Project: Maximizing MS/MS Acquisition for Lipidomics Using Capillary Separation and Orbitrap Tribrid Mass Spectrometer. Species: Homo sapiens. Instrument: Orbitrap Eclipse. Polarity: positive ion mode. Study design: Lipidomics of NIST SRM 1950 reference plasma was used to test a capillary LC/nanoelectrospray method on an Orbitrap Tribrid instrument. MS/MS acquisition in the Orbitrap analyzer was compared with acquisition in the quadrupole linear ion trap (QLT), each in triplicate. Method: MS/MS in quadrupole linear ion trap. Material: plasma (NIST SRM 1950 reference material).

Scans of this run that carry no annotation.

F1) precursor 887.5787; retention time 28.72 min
104.099 71
184.061 175
257.966 51
341.273 110
546.374 72
604.966 57
605.419 999
627.605 134
658.607 210
841.645 163

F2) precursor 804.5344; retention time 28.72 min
146.894 177
184.047 999
185.017 159
496.162 73
552.272 49
600.564 87
608.383 56
621.519 60
622.509 772
746.574 240

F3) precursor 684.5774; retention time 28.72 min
184.171 102
225.150 65
398.242 45
411.208 71
412.305 106
412.661 55
425.442 121
426.314 86
538.532 322
570.572 999

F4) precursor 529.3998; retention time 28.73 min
85.992 103
102.042 39
104.108 746
105.077 232
127.082 40
184.067 999
185.030 282
369.312 90
471.224 75
512.462 234

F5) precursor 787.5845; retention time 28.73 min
183.915 792
184.978 999
185.910 358

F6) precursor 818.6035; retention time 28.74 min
86.097 64
124.973 27
146.960 36
184.078 999
185.031 218
186.007 92
636.564 102
760.637 112

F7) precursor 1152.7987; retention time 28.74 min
183.948 57
264.065 66
282.172 71
300.306 230
630.507 99
630.826 50
631.574 53
648.615 999
649.137 67
666.699 224

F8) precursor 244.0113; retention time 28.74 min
54.983 688
73.024 243
83.052 999
112.087 79
140.986 75
158.017 52
160.003 201
181.095 44
187.998 57
215.967 69

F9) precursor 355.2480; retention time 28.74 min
72.932 667
82.975 43
91.044 642
95.062 59
221.031 54
249.150 170
267.187 130
268.937 161
277.250 107
285.036 999

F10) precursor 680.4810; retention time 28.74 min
184.085 137
223.079 999
225.110 198
239.063 93
279.076 308
299.053 191
369.014 112
553.206 148
609.445 206
665.426 138

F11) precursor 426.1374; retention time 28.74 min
85.003 70
100.968 194
108.937 93
123.133 75
202.105 120
229.013 999
270.990 612
349.049 189
355.833 704
383.739 195

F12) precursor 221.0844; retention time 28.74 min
57.001 54
72.967 239
74.937 105
90.985 238
92.022 40
93.020 95
121.110 57
148.945 999
177.117 49
208.967 126

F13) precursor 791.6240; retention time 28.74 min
86.053 58
125.001 21
184.039 999
185.078 321
186.056 236
187.041 34
314.345 162
774.382 27
791.621 66

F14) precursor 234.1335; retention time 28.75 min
54.999 231
89.001 134
101.009 125
111.100 509
129.017 81
155.080 690
173.039 889
199.055 114
206.143 136
217.038 999

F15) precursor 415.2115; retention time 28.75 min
91.019 63
119.081 999
120.046 536
129.071 53
147.046 57
202.127 51
255.106 42
344.958 58
345.817 111
346.361 42

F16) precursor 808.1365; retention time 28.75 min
86.043 84
147.025 62
184.065 999
185.090 31
603.570 40
624.659 53
625.620 439
748.603 22
749.600 249

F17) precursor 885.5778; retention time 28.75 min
86.068 110
104.078 88
184.048 249
283.959 86
547.267 238
604.585 74
605.390 138
606.395 999
659.511 115
842.618 145

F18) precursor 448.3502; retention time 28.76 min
56.964 146
71.031 234
85.119 151
133.048 120
148.952 999
149.937 517
167.060 162
360.816 143
361.194 120
361.921 287

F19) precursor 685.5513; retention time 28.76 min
183.991 173
223.058 127
225.020 149
358.989 152
359.970 124
412.392 111
425.369 158
426.355 154
538.520 415
570.577 999

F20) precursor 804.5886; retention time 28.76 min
86.078 134
146.946 215
184.149 665
313.149 42
495.213 80
551.353 77
599.563 109
607.418 45
621.552 999
745.536 323

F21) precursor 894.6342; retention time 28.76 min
146.897 340
184.129 683
417.375 331
552.425 371
627.613 274
711.393 246
712.596 999
751.709 360
810.503 296
836.582 895

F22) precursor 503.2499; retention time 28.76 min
149.033 537
167.057 406
279.109 576
298.918 601
299.249 488
336.995 675
345.078 421
414.976 369
419.084 999
421.113 485

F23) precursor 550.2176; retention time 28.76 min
221.043 262
223.064 291
239.021 286
240.111 373
384.650 999
385.125 422
426.844 959
441.195 343
468.813 317
497.424 510

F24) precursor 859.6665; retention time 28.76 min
86.106 98
146.927 79
184.068 230
599.546 22
636.574 48
654.564 59
675.470 21
676.636 999
677.378 26
800.615 360

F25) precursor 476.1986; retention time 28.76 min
142.150 790
148.929 595
222.074 653
223.107 896
226.076 545
227.054 497
240.049 999
241.023 961
301.041 770
372.250 886

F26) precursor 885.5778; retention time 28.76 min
86.057 392
184.173 999
283.894 440
285.014 268
506.428 141
527.728 154
585.516 227
603.449 171
603.832 242
703.757 384

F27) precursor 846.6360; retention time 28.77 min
85.069 21
85.997 114
125.034 43
146.936 90
184.052 999
641.608 120
663.629 160
787.578 345

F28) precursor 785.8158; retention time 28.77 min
86.991 423
95.086 23
97.101 21
98.999 26
183.834 999
185.896 24
262.330 101
584.689 73
767.685 76

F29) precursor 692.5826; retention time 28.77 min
74.034 862
85.980 25
183.967 999
185.001 24
306.330 33
508.926 43
510.033 23
550.950 43
568.420 24
633.260 34

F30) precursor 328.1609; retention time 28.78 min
56.947 85
81.039 68
91.086 106
98.934 145
153.082 67
221.046 932
225.076 361
234.178 120
239.053 999
252.156 62

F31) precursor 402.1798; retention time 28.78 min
71.077 672
123.069 709
202.109 999
223.047 478
225.013 662
227.027 560
228.150 667
241.015 815
298.072 844
302.069 501

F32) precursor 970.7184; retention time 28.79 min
86.110 62
184.065 465
185.048 69
262.220 606
264.289 999
280.221 154
282.217 154
610.751 145
628.610 397
787.409 115

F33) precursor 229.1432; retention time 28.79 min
54.994 290
69.005 396
83.016 187
88.003 193
95.064 197
100.023 999
108.037 162
113.988 261
115.016 254
151.018 207

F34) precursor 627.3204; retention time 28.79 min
81.054 278
95.015 209
159.034 382
227.077 217
239.071 243
341.317 999
407.113 227
463.172 248
515.414 419
545.296 658

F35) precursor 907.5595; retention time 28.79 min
104.047 205
205.811 64
221.140 81
299.021 119
300.183 60
306.075 999
355.121 148
358.876 96
359.251 63
730.428 115

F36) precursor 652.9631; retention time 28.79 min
385.856 160
427.743 398
469.874 288
484.698 123
511.940 509
526.711 115
554.024 999
581.224 331
586.019 127
637.294 273

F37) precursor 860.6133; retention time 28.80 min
86.091 131
146.973 191
184.065 504
267.982 35
283.953 33
592.538 39
655.670 109
676.657 42
677.597 999
801.649 384

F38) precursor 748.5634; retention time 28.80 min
146.996 75
184.033 475
185.044 85
186.075 25
584.623 35
624.651 999

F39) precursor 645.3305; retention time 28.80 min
72.953 168
90.998 147
159.084 288
407.076 172
409.054 266
465.220 155
535.268 548
547.304 999
591.432 336
629.330 821

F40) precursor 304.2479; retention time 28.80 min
54.936 71
56.945 35
68.998 416
81.091 39
99.030 108
111.092 999
113.039 105
142.914 40
199.232 66
215.044 56

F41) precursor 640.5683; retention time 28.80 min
97.095 270
216.136 309
283.185 243
339.195 467
341.273 443
528.259 999
584.587 796
604.446 377
605.452 713
605.778 204

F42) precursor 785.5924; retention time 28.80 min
104.849 52
125.975 74
183.943 999
767.719 22

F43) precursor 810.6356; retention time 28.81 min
184.027 999
628.576 40
752.593 21

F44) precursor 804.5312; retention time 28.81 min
85.970 117
146.908 185
184.043 302
495.271 168
551.367 175
599.505 104
607.472 179
621.574 999
663.510 99
745.518 370

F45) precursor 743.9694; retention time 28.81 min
184.032 836
412.687 341
427.936 305
454.687 299
469.815 428
496.702 346
511.894 796
538.981 987
602.576 301
620.893 999

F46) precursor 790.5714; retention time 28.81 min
184.107 999
185.018 253
185.992 108

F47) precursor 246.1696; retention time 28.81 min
54.984 119
68.971 529
83.007 125
97.010 142
111.003 80
115.096 999
133.972 97
160.066 95
161.994 300
218.179 116

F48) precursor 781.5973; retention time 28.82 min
86.117 154
146.965 248
184.063 508
185.065 78
262.231 33
263.213 34
576.538 173
597.558 73
598.606 999
722.591 607

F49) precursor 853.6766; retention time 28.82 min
86.055 92
125.064 29
162.895 43
184.011 999
185.116 438
185.790 28
186.169 176
283.802 27
670.675 66
794.606 153

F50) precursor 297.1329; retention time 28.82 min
54.921 273
57.004 182
73.093 229
81.092 144
91.085 223
225.031 369
225.994 152
227.007 999
281.021 134
283.005 172

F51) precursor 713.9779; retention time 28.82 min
355.703 361
383.752 722
398.714 462
425.765 999
440.786 417
467.860 791
509.919 895
513.871 391
577.997 800
605.162 409

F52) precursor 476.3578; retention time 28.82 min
149.036 540
166.996 441
221.106 815
224.979 910
238.987 999
281.001 177
295.135 797
298.964 973
369.155 742
381.375 204

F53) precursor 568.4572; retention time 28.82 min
123.080 158
237.181 170
265.327 486
266.246 294
311.362 167
368.326 999
368.710 124
515.559 123
550.586 289
568.462 969

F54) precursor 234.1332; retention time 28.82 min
57.049 999
81.106 54
95.096 59
101.025 44
123.064 100
147.101 64
160.984 47
179.111 865
189.179 45
217.136 76

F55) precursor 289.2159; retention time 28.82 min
56.968 263
85.113 231
95.027 189
99.039 999
119.068 157
219.153 169
228.939 159
243.091 228
270.930 314
271.252 293

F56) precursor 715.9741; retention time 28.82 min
354.737 432
382.772 810
424.788 999
466.941 565
481.861 315
508.970 873
512.701 311
540.848 465
576.861 328
603.991 412

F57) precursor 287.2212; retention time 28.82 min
55.003 265
68.989 497
73.014 159
81.046 204
99.020 999
111.109 396
160.917 161
161.888 157
227.054 188
269.169 307

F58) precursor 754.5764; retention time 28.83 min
86.087 38
184.048 999
185.075 268
186.063 115
337.335 25
338.290 24
570.547 131
614.542 24

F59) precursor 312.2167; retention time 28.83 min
56.961 666
72.953 327
220.920 294
221.230 247
222.136 955
225.026 454
225.902 362
239.108 523
240.083 999
249.065 312

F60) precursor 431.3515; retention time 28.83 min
109.080 208
165.027 410
167.000 988
207.119 182
221.114 208
342.905 232
360.019 222
361.045 693
413.285 192
431.354 999
